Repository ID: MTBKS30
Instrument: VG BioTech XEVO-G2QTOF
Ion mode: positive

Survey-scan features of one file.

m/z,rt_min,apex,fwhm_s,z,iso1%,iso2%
443.118,3.27,1.2e2,3,-,-,-
295.109,3.27,2.0e2,3,-,-,-
355.110,3.27,1.9e2,5,-,-,-
165.092,3.27,1.3e2,4,-,-,-
178.054,3.27,3.9e2,1,-,-,-
408.181,3.27,2.1e2,4,-,-,-
182.987,3.27,2.0e2,4,-,-,-
448.224,3.27,1.9e2,1,-,-,-
308.087,3.27,1.4e2,8,-,-,-
97.028,3.27,1.3e2,1,-,-,-
758.233,3.28,1.8e2,2,-,-,-
147.046,3.28,2.1e2,2,-,-,-
456.068,3.28,2.1e2,2,-,-,-
159.963,3.28,1.3e2,1,-,-,-
89.508,3.29,1.3e2,2,-,-,-
110.023,3.29,1.8e2,3,-,-,-
147.117,3.29,1.3e2,3,-,-,-
110.020,3.29,3.2e2,1,-,-,-
325.139,3.29,2.2e2,2,-,-,-
141.958,3.29,1.5e2,10,-,-,-
182.078,3.29,1.5e2,3,-,-,-
499.127,3.29,1.4e2,2,-,-,-
371.226,3.29,1.3e2,2,-,-,-
457.115,3.30,2.5e2,4,-,-,-
182.983,3.30,2.2e2,4,-,-,-
171.994,3.30,2.0e2,7,-,-,-
158.002,3.30,1.9e2,11,-,-,-
167.110,3.30,1.4e2,2,-,-,-
517.129,3.30,2.4e2,7,-,-,-
186.958,3.30,2.2e2,14,-,-,-
147.929,3.30,1.4e2,2,-,-,-
289.076,3.31,1.4e2,2,-,-,-
202.949,3.31,2.4e2,7,-,-,-
307.087,3.31,1.5e2,1,-,-,-
199.988,3.31,1.8e2,1,-,-,-
757.215,3.32,4.1e2,2,-,-,-
167.105,3.32,1.6e2,9,-,-,-
112.016,3.32,1.4e2,2,-,-,-
410.030,3.32,1.7e2,2,-,-,-
396.073,3.32,1.3e2,6,-,-,-
194.055,3.33,1.8e2,1,-,-,-
178.058,3.33,3.2e2,3,-,-,-
391.079,3.33,3.0e2,2,-,-,-
157.049,3.33,1.4e2,3,-,-,-
153.129,3.33,1.3e2,2,-,-,-
171.021,3.34,1.6e2,3,-,-,-
199.983,3.34,1.4e2,3,-,-,-
156.968,3.34,1.4e2,2,-,-,-
194.060,3.34,1.3e2,2,-,-,-
355.112,3.35,2.0e2,5,-,-,-
127.077,3.35,2.9e2,2,-,-,-
391.074,3.35,2.2e2,1,-,-,-
128.953,3.36,2.5e2,4,-,-,-
196.069,3.36,2.2e2,6,-,-,-
395.062,3.36,2.0e2,1,-,-,-
128.949,3.36,3.2e2,7,-,-,-
175.149,3.36,2.5e2,5,-,-,-
307.090,3.36,2.4e2,3,-,-,-
173.134,3.36,1.6e2,1,-,-,-
110.019,3.37,2.4e2,1,-,-,-
197.115,3.37,1.9e2,4,-,-,-
171.142,3.37,1.4e2,3,-,-,-
186.953,3.37,2.9e2,3,-,-,-
377.147,3.37,2.7e2,1,-,-,-
173.131,3.37,2.2e2,2,-,-,-
709.200,3.38,2.1e2,4,-,-,-
191.146,3.38,1.9e2,4,-,-,-
193.073,3.38,1.2e2,2,-,-,-
393.061,3.38,3.1e2,4,-,-,-
355.108,3.38,2.2e2,6,-,-,-
179.036,3.39,2.2e2,3,-,-,-
377.139,3.39,1.8e2,4,-,-,-
393.053,3.39,2.2e2,5,-,-,-
391.042,3.39,1.6e2,4,-,-,-
154.993,3.39,1.4e2,4,-,-,-
195.075,3.39,1.2e2,4,-,-,-
151.113,3.39,1.2e2,2,-,-,-
179.032,3.40,2.7e2,5,-,-,-
353.088,3.40,2.1e2,3,-,-,-
225.077,3.43,4.1e2,3,-,-,-
169.978,3.43,2.7e2,4,-,-,-
182.985,3.43,2.3e2,8,-,-,-
202.955,3.43,2.0e2,5,-,-,-
208.066,3.43,1.4e2,3,-,-,-
110.021,3.43,2.6e2,4,-,-,-
225.072,3.43,2.4e2,1,-,-,-
341.137,3.43,2.0e2,3,-,-,-
757.212,3.43,1.5e2,4,-,-,-
341.145,3.44,1.5e2,4,-,-,-
128.950,3.44,4.1e2,3,-,-,-
181.049,3.44,2.1e2,4,-,-,-
141.959,3.44,1.4e2,4,-,-,-
323.135,3.45,1.3e2,2,-,-,-
127.073,3.45,2.1e2,4,-,-,-
225.149,3.45,2.3e2,5,-,-,-
430.227,3.45,2.3e2,2,-,-,-
330.194,3.45,2.2e2,2,-,-,-
113.059,3.45,1.4e2,3,-,-,-
430.237,3.46,3.0e2,2,-,-,-
209.156,3.46,2.7e2,3,-,-,-
163.110,3.46,2.1e2,2,-,-,-
175.076,3.46,1.6e2,1,-,-,-
325.066,3.46,2.0e2,2,-,-,-
112.019,3.46,1.9e2,5,-,-,-
129.071,3.46,1.6e2,2,-,-,-
189.162,3.46,1.4e2,1,-,-,-
143.086,3.46,1.3e2,1,-,-,-
177.051,3.47,3.5e2,2,-,-,-
149.098,3.47,3.4e2,3,-,-,-
161.131,3.47,2.5e2,1,-,-,-
452.162,3.47,2.1e2,3,-,-,-
517.138,3.47,1.8e2,4,-,-,-
135.116,3.47,1.7e2,2,-,-,-
425.167,3.47,3.5e2,2,-,-,-
453.189,3.47,2.9e2,3,-,-,-
421.142,3.47,2.7e2,2,-,-,-
200.154,3.47,1.9e2,2,-,-,-
949.248,3.47,1.4e2,3,-,-,-
153.124,3.47,1.3e2,4,-,-,-
517.119,3.47,1.2e2,5,-,-,-
110.019,3.48,3.1e2,11,-,-,-
432.256,3.48,2.8e2,1,-,-,-
209.149,3.48,1.9e2,2,-,-,-
427.160,3.48,1.7e2,1,-,-,-
177.057,3.49,3.2e2,2,-,-,-
425.150,3.49,2.2e2,4,-,-,-
215.074,3.49,4.0e2,3,-,-,-
163.114,3.49,2.3e2,2,-,-,-
137.096,3.49,2.1e2,4,-,-,-
158.002,3.49,1.8e2,3,-,-,-
328.031,3.49,1.5e2,3,-,-,-
400.220,3.49,1.2e2,3,-,-,-
208.145,3.50,2.0e2,2,-,-,-
135.118,3.50,1.6e2,2,-,-,-
171.989,3.50,1.9e2,2,-,-,-
190.955,3.50,1.6e2,2,-,-,-
169.976,3.51,2.5e2,5,-,-,-
197.121,3.51,3.2e2,2,-,-,-
113.964,3.51,2.2e2,1,-,-,-
127.076,3.51,1.9e2,3,-,-,-
151.109,3.51,1.7e2,2,-,-,-
148.060,3.51,1.4e2,2,-,-,-
147.045,3.52,3.2e2,3,-,-,-
159.963,3.52,1.6e2,4,-,-,-
183.101,3.53,1.7e2,3,-,-,-
197.117,3.53,3.5e2,2,-,-,-
171.991,3.54,1.5e2,5,-,-,-
128.949,3.55,2.7e2,1,-,-,-
337.096,3.55,2.8e2,3,-,-,-
355.107,3.55,1.7e2,9,-,-,-
182.987,3.55,1.6e2,4,-,-,-
154.990,3.55,1.5e2,8,-,-,-
919.266,3.55,1.5e2,4,-,-,-
293.104,3.58,1.5e2,4,-,-,-
355.116,3.58,1.3e2,4,-,-,-
295.104,3.59,2.1e2,5,-,-,-
469.142,3.59,1.4e2,2,-,-,-
920.238,3.59,1.3e2,4,-,-,-
183.105,3.59,1.2e2,4,-,-,-
182.983,3.60,1.8e2,1,-,-,-
199.988,3.60,1.7e2,3,-,-,-
492.211,3.60,1.6e2,4,-,-,-
141.056,3.61,1.7e2,2,-,-,-
158.002,3.61,1.6e2,1,-,-,-
186.953,3.62,2.9e2,3,-,-,-
319.041,3.62,2.5e2,4,-,-,-
169.973,3.62,1.7e2,2,-,-,-
511.103,3.62,1.4e2,2,-,-,-
224.164,3.63,2.9e2,2,-,-,-
159.963,3.63,1.3e2,1,-,-,-
384.224,3.63,3.1e2,2,-,-,-
356.185,3.63,3.0e2,3,-,-,-
117.091,3.64,2.9e2,2,-,-,-
356.193,3.64,3.0e2,3,-,-,-
361.145,3.64,1.8e2,1,-,-,-
127.075,3.64,1.4e2,4,-,-,-
159.103,3.65,1.2e2,3,-,-,-
177.112,3.65,2.7e2,2,-,-,-
171.992,3.65,2.4e2,1,-,-,-
130.970,3.65,1.9e2,1,-,-,-
209.578,3.65,1.3e2,3,-,-,-
325.070,3.66,1.4e2,3,-,-,-
128.948,3.66,2.1e2,4,-,-,-
186.959,3.66,2.1e2,9,-,-,-
199.991,3.66,1.8e2,2,-,-,-
384.220,3.66,4.3e2,1,-,-,-
361.155,3.66,1.7e2,1,-,-,-
535.149,3.67,1.4e2,3,-,-,-
113.964,3.67,1.9e2,1,-,-,-
239.132,3.67,1.3e2,1,-,-,-
156.964,3.67,1.3e2,2,-,-,-
171.994,3.67,2.4e2,2,-,-,-
141.957,3.67,1.6e2,2,-,-,-
236.184,3.68,2.0e2,1,-,-,-
155.104,3.68,1.4e2,1,-,-,-
169.974,3.68,3.1e2,2,-,-,-
130.962,3.68,3.2e2,1,-,-,-
130.966,3.68,4.0e2,3,-,-,-
343.079,3.68,2.6e2,6,-,-,-
182.986,3.69,2.1e2,4,-,-,-
293.100,3.69,1.8e2,4,-,-,-
110.021,3.69,3.9e2,1,-,-,-
202.951,3.70,2.5e2,3,-,-,-
128.105,3.70,2.3e2,3,-,-,-
218.102,3.70,1.2e2,1,-,-,-
153.127,3.71,2.4e2,1,-,-,-
111.081,3.71,1.8e2,1,-,-,-
89.506,3.71,1.6e2,2,-,-,-
125.096,3.71,1.4e2,1,-,-,-
933.283,3.71,3.4e2,1,-,-,-
110.019,3.72,3.6e2,4,-,-,-
184.984,3.72,1.7e2,1,-,-,-
141.959,3.72,1.8e2,2,-,-,-
435.203,3.72,1.6e2,3,-,-,-
216.123,3.72,1.9e2,3,-,-,-
462.232,3.72,1.7e2,3,-,-,-
158.000,3.72,1.4e2,1,-,-,-
154.991,3.72,1.7e2,8,-,-,-
181.120,3.72,1.3e2,2,-,-,-
191.146,3.73,2.0e2,3,-,-,-
171.990,3.73,1.9e2,5,-,-,-
308.089,3.73,1.3e2,2,-,-,-
141.090,3.73,1.4e2,2,-,-,-
169.971,3.73,2.5e2,1,-,-,-
191.141,3.73,2.1e2,1,-,-,-
202.954,3.74,2.7e2,3,-,-,-
182.983,3.74,2.3e2,1,-,-,-
641.180,3.74,1.5e2,1,-,-,-
128.954,3.74,1.6e2,1,-,-,-
130.968,3.74,3.6e2,3,-,-,-
186.957,3.74,2.7e2,1,-,-,-
934.289,3.75,3.4e2,4,-,-,-
167.105,3.75,1.4e2,4,-,-,-
207.065,3.75,1.4e2,2,-,-,-
259.079,3.77,3.9e2,4,-,-,-
97.027,3.77,2.7e2,4,-,-,-
199.060,3.77,1.6e2,4,-,-,-
158.003,3.77,1.4e2,4,-,-,-
365.133,3.77,1.3e2,3,-,-,-
127.038,3.78,2.6e2,4,-,-,-
112.019,3.78,2.1e2,3,-,-,-
133.048,3.78,1.9e2,3,-,-,-
137.096,3.78,1.6e2,4,-,-,-
451.118,3.78,1.3e2,4,-,-,-
145.052,3.79,2.0e2,4,-,-,-
417.178,3.79,2.0e2,3,-,-,-
85.029,3.79,1.5e2,4,-,-,-
202.950,3.79,1.4e2,2,-,-,-
414.168,3.80,1.6e2,2,-,-,-
147.930,3.80,1.4e2,3,-,-,-
149.930,3.81,1.2e2,6,-,-,-
141.088,3.81,1.2e2,2,-,-,-
347.108,3.82,1.4e2,3,-,-,-
963.274,3.82,3.7e2,2,1,47,-
182.984,3.82,1.9e2,3,-,-,-
167.103,3.82,1.4e2,2,-,-,-
169.969,3.82,1.3e2,2,-,-,-
933.209,3.82,1.6e2,3,1,64,-
235.180,3.82,2.6e2,2,-,-,-
197.121,3.82,1.8e2,2,-,-,-
197.116,3.83,1.6e2,1,-,-,-
112.017,3.83,2.5e2,3,-,-,-
153.127,3.84,2.6e2,3,-,-,-
167.107,3.84,2.0e2,2,-,-,-
128.950,3.85,3.2e2,1,-,-,-
933.299,3.85,2.1e2,2,-,-,-
130.971,3.85,1.9e2,2,-,-,-
202.951,3.85,1.8e2,2,-,-,-
102.034,3.85,1.5e2,2,-,-,-
157.998,3.85,1.4e2,1,-,-,-
224.170,3.85,1.2e2,1,-,-,-
933.240,3.85,2.6e2,1,1,68,-
154.992,3.85,1.9e2,2,-,-,-
199.984,3.85,1.6e2,1,-,-,-
141.957,3.85,1.5e2,1,-,-,-
964.257,3.85,1.5e2,2,-,-,-
964.288,3.85,2.3e2,1,1,32,-
186.954,3.85,2.2e2,3,-,-,-
567.189,3.85,2.1e2,1,-,-,-
648.203,3.85,1.9e2,1,-,-,-
154.988,3.85,1.7e2,2,-,-,-
308.091,3.86,1.3e2,6,-,-,-
171.995,3.86,2.3e2,8,-,-,-
225.150,3.86,2.0e2,3,-,-,-
158.003,3.86,1.9e2,6,-,-,-
123.081,3.86,1.7e2,3,-,-,-
482.270,3.86,1.4e2,1,-,-,-
169.973,3.87,2.5e2,3,-,-,-
934.287,3.87,1.5e2,2,-,-,-
648.214,3.87,3.0e2,2,-,-,-
251.133,3.87,2.8e2,3,-,-,-
963.259,3.87,2.1e2,2,-,-,-
163.111,3.87,1.4e2,4,-,-,-
169.977,3.87,3.5e2,15,-,-,-
503.181,3.87,2.7e2,6,-,-,-
207.142,3.87,1.9e2,2,-,-,-
233.109,3.88,1.5e2,5,-,-,-
137.060,3.88,1.4e2,2,-,-,-
467.122,3.89,2.5e2,5,-,-,-
664.062,3.89,1.5e2,5,-,-,-
450.119,3.90,2.4e2,5,-,-,-
199.992,3.90,1.4e2,6,-,-,-
325.056,3.91,3.5e2,5,2,34,-
630.141,3.91,2.7e2,5,-,-,-
664.083,3.91,2.2e2,4,-,-,-
1275.230,3.91,1.3e2,5,-,-,-
370.242,3.95,3.5e2,4,-,-,-
163.134,3.95,3.0e2,4,-,-,-
633.145,3.95,1.5e2,4,-,-,-
363.144,3.96,3.4e2,2,-,-,-
325.063,3.96,2.8e2,5,-,-,-
112.019,3.96,2.0e2,4,-,-,-
186.958,3.97,2.3e2,2,-,-,-
253.087,3.98,1.4e2,3,-,-,-
130.968,4.00,3.6e2,2,-,-,-
153.132,4.00,1.5e2,5,-,-,-
188.069,4.00,2.2e2,1,-,-,-
613.172,4.00,1.5e2,2,-,-,-
197.111,4.00,1.4e2,2,-,-,-
113.963,4.00,1.3e2,7,-,-,-
154.991,4.00,1.2e2,3,-,-,-
612.145,4.01,1.6e2,2,-,-,-
234.079,4.01,1.5e2,4,-,-,-
251.173,4.01,2.9e2,3,-,-,-
89.505,4.01,1.6e2,2,-,-,-
147.044,4.01,1.6e2,3,-,-,-
225.153,4.01,1.2e2,2,-,-,-
159.964,4.02,1.2e2,7,-,-,-
169.084,4.02,3.1e2,3,-,-,-
153.127,4.02,1.8e2,1,-,-,-
141.091,4.02,1.5e2,4,-,-,-
199.988,4.02,1.5e2,3,-,-,-
373.135,4.02,1.3e2,1,-,-,-
135.117,4.02,2.8e2,2,-,-,-
199.992,4.02,1.2e2,1,-,-,-
471.279,4.03,1.5e2,1,-,-,-
171.990,4.03,1.7e2,1,-,-,-
155.107,4.03,1.5e2,1,-,-,-
219.101,4.03,2.5e2,2,-,-,-
169.981,4.03,2.4e2,1,-,-,-
465.095,4.03,2.2e2,1,-,-,-
163.034,4.03,1.5e2,1,-,-,-
179.110,4.03,1.3e2,1,-,-,-
303.049,4.04,4.1e2,2,-,-,-
129.129,4.04,3.5e2,0,-,-,-
125.096,4.04,1.3e2,2,-,-,-
112.017,4.04,2.9e2,2,-,-,-
181.121,4.04,1.3e2,8,-,-,-
154.989,4.04,1.8e2,2,-,-,-
612.158,4.05,1.7e2,1,-,-,-
611.172,4.05,3.0e2,1,-,-,-
186.954,4.05,2.5e2,2,-,-,-
391.272,4.05,1.3e2,1,-,-,-
181.126,4.06,2.1e2,2,-,-,-
116.071,4.06,1.9e2,1,-,-,-
777.276,4.06,1.6e2,3,-,-,-
153.124,4.06,1.5e2,3,-,-,-
98.984,4.06,1.2e2,8,-,-,-
465.090,4.06,2.8e2,1,-,-,-
141.087,4.06,1.5e2,2,-,-,-
128.949,4.07,3.4e2,7,-,-,-
171.990,4.07,1.7e2,6,-,-,-
158.002,4.07,1.5e2,6,-,-,-
149.929,4.07,1.2e2,5,-,-,-
154.991,4.10,1.2e2,7,-,-,-
329.250,4.10,1.2e2,3,-,-,-
182.981,4.12,1.6e2,6,-,-,-
233.118,4.14,1.5e2,4,-,-,-
184.986,4.14,1.3e2,8,-,-,-
112.020,4.14,1.3e2,7,-,-,-
441.286,4.15,1.6e2,3,-,-,-
141.092,4.15,1.6e2,1,-,-,-
202.952,4.15,1.2e2,2,-,-,-
163.040,4.15,2.5e2,9,-,-,-
141.955,4.15,1.5e2,4,-,-,-
130.963,4.16,2.5e2,7,-,-,-
308.094,4.16,1.6e2,3,-,-,-
633.100,4.18,3.0e2,2,-,-,-
129.056,4.18,1.7e2,4,-,-,-
634.142,4.18,1.5e2,3,-,-,-
648.067,4.18,1.4e2,2,-,-,-
1242.246,4.19,1.6e2,2,-,-,-
621.351,4.20,3.2e2,5,-,-,-
147.929,4.20,2.2e2,2,-,-,-
177.056,4.21,4.1e2,5,-,-,-
659.300,4.21,3.0e2,5,-,-,-
638.362,4.21,1.4e2,3,-,-,-
459.300,4.21,1.4e2,8,-,-,-
177.053,4.22,3.1e2,6,-,-,-
158.001,4.25,1.8e2,6,-,-,-
611.152,4.25,1.3e2,4,-,-,-
154.988,4.25,1.6e2,5,-,-,-
441.308,4.26,2.2e2,2,-,-,-
608.300,4.26,1.5e2,6,-,-,-
167.066,4.26,1.4e2,2,-,-,-
197.115,4.26,2.6e2,1,-,-,-
325.115,4.26,1.9e2,2,-,-,-
184.985,4.27,1.8e2,6,-,-,-
405.118,4.27,1.6e2,2,-,-,-
186.960,4.27,1.9e2,3,-,-,-
